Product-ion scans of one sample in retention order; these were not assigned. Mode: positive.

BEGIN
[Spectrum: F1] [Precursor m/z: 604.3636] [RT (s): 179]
604.3699 = 71
587.4204 = 100
587.3295 = 24
587.3169 = 7
531.2601 = 23
309.2826 = 5
195.1281 = 8
111.0445 = 5
74.1064 = 5
74.0978 = 26
END

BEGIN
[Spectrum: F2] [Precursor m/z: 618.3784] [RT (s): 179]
618.3745 = 100
573.3375 = 1
573.3268 = 5
531.2661 = 5
411.1811 = 2
161.1292 = 1
119.0817 = 1
88.1134 = 21
88.0782 = 3
END

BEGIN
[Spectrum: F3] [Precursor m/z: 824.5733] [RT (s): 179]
824.5795 = 100
807.5834 = 6
807.5413 = 31
185.0798 = 3
175.0944 = 1
END

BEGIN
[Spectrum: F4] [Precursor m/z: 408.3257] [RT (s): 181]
406.2991 = 16
391.2826 = 86
325.2489 = 21
285.2740 = 60
266.1638 = 39
261.1529 = 25
250.1783 = 64
221.1747 = 100
206.1531 = 25
167.0386 = 20
164.9344 = 20
150.0867 = 14
149.0214 = 75
121.0272 = 9
71.0887 = 3
END

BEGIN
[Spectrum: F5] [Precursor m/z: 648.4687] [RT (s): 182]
648.4643 = 89
631.4377 = 100
331.1736 = 2
309.2767 = 19
239.1511 = 7
133.0863 = 4
89.0621 = 2
END

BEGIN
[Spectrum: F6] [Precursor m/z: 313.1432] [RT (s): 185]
205.0831 = 5
149.0219 = 100
121.0294 = 4
91.0705 = 21
91.0540 = 77
END

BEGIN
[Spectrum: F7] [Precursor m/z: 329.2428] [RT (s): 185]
329.2434 = 100
312.0952 = 1
253.0070 = 2
252.9921 = 6
251.0008 = 3
250.9855 = 2
186.1117 = 2
176.9914 = 2
174.9948 = 4
98.9855 = 14
80.9711 = 2
END

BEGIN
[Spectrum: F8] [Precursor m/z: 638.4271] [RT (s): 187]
638.4238 = 100
621.3476 = 12
621.3187 = 37
621.2885 = 27
593.3514 = 24
585.2086 = 12
582.2457 = 51
578.4644 = 12
527.0222 = 11
526.0150 = 4
475.3130 = 14
475.2912 = 11
419.2196 = 7
59.0638 = 25
END

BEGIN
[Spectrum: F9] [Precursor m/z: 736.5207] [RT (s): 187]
736.5283 = 100
719.5366 = 6
719.4949 = 40
719.4643 = 5
367.3003 = 5
327.2151 = 2
327.1979 = 9
309.2704 = 2
111.0412 = 3
89.0614 = 2
END

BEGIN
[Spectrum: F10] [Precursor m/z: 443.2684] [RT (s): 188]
443.2664 = 76
383.2861 = 10
383.2408 = 28
323.2248 = 100
309.2041 = 49
END

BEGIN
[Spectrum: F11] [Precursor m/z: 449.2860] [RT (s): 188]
449.2889 = 100
393.0728 = 12
389.2694 = 23
389.2513 = 12
367.2982 = 17
367.2759 = 77
59.0593 = 5
END

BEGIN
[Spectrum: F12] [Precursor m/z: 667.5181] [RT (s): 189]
667.5151 = 100
607.4924 = 24
383.2459 = 4
327.2201 = 3
323.2242 = 33
309.2086 = 36
END

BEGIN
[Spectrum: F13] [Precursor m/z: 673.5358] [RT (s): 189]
673.5330 = 53
613.5071 = 3
389.2557 = 8
367.2779 = 17
329.2428 = 100
END

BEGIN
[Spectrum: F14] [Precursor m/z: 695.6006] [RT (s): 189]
695.5980 = 28
580.5395 = 7
351.3090 = 100
350.3081 = 3
END

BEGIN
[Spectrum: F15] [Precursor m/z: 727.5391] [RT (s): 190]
727.5334 = 10
667.5143 = 100
607.5088 = 3
607.4895 = 4
443.2713 = 24
383.2552 = 9
323.2254 = 10
309.2078 = 16
END

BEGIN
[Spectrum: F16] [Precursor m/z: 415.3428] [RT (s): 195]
355.2496 = 5
355.1119 = 30
355.0754 = 8
338.1946 = 5
309.2796 = 68
295.1940 = 9
281.1347 = 3
191.1075 = 8
151.0766 = 8
135.0841 = 14
119.0861 = 100
89.1157 = 6
88.1142 = 25
74.0992 = 4
END

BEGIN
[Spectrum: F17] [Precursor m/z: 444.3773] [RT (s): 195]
444.3787 = 100
399.2557 = 2
384.2627 = 3
360.9394 = 5
353.2489 = 4
351.2582 = 3
324.2395 = 7
323.2353 = 3
310.2135 = 4
235.9740 = 11
59.0631 = 19
END

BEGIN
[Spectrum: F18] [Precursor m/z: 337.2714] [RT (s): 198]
337.2690 = 100
295.2176 = 7
254.1527 = 4
216.9491 = 5
203.0629 = 2
194.0955 = 5
158.9137 = 5
59.0663 = 2
END

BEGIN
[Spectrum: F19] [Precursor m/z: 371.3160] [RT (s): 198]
355.0705 = 5
354.3010 = 18
327.0931 = 18
311.2928 = 4
309.2803 = 100
259.2007 = 4
129.0558 = 13
128.9522 = 6
88.1121 = 20
83.0863 = 2
69.0726 = 4
59.0641 = 64
END

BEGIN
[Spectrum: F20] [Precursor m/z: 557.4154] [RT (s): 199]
499.3704 = 28
413.2688 = 25
279.0967 = 7
133.0907 = 19
59.0628 = 100
END

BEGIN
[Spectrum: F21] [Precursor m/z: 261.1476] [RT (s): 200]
200.0283 = 28
160.0383 = 6
160.0026 = 38
159.0311 = 19
141.0043 = 41
139.9989 = 63
98.9751 = 100
END

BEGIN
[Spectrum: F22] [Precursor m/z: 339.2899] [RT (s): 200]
339.2859 = 100
279.0942 = 56
279.0449 = 63
219.0148 = 38
218.9250 = 25
159.0018 = 43
158.9920 = 42
98.9787 = 34
88.1184 = 4
59.0587 = 6
END

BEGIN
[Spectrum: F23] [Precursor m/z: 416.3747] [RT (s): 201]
416.3777 = 100
399.3091 = 32
399.2497 = 68
381.3456 = 10
381.3299 = 33
381.2990 = 9
333.1602 = 17
296.1931 = 4
283.2607 = 8
211.2090 = 7
189.9298 = 3
119.0828 = 10
102.1283 = 10
88.1143 = 87
55.0592 = 4
END

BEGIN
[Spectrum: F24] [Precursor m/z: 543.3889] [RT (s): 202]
543.3871 = 100
508.3293 = 11
483.0792 = 2
393.3049 = 6
309.2778 = 33
225.0124 = 6
128.9554 = 5
121.1042 = 1
111.0472 = 13
59.0598 = 2
END

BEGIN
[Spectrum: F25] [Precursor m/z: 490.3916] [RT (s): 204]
455.3425 = 11
432.3554 = 15
414.3497 = 22
100.1127 = 100
59.0594 = 2
END

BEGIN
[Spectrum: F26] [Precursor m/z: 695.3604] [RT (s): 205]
695.3573 = 100
686.4124 = 2
580.5437 = 41
579.5208 = 11
59.0603 = 1
END

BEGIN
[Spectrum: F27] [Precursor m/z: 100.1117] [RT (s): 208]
100.1141 = 67
83.0870 = 73
59.0685 = 5
58.0726 = 5
55.0580 = 100
54.8929 = 5
END

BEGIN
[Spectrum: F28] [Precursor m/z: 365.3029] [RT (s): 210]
365.3042 = 100
282.2169 = 6
282.1438 = 10
223.1534 = 5
109.1035 = 3
85.0416 = 1
END

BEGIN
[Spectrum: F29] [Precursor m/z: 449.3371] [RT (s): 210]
449.3349 = 100
283.0260 = 8
237.0922 = 3
59.0632 = 50
END

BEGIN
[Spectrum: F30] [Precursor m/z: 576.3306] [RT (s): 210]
576.3283 = 100
531.2866 = 26
531.2661 = 55
411.1845 = 4
409.9848 = 6
397.2029 = 6
307.1199 = 9
263.1355 = 5
263.1259 = 2
261.1132 = 2
145.1025 = 1
133.0741 = 6
133.0640 = 1
119.0854 = 37
END

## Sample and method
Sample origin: Homo sapiens
Sample: method: positive ion mode; treatment: vehicle control (untreated); material: white adipose tissue
Project: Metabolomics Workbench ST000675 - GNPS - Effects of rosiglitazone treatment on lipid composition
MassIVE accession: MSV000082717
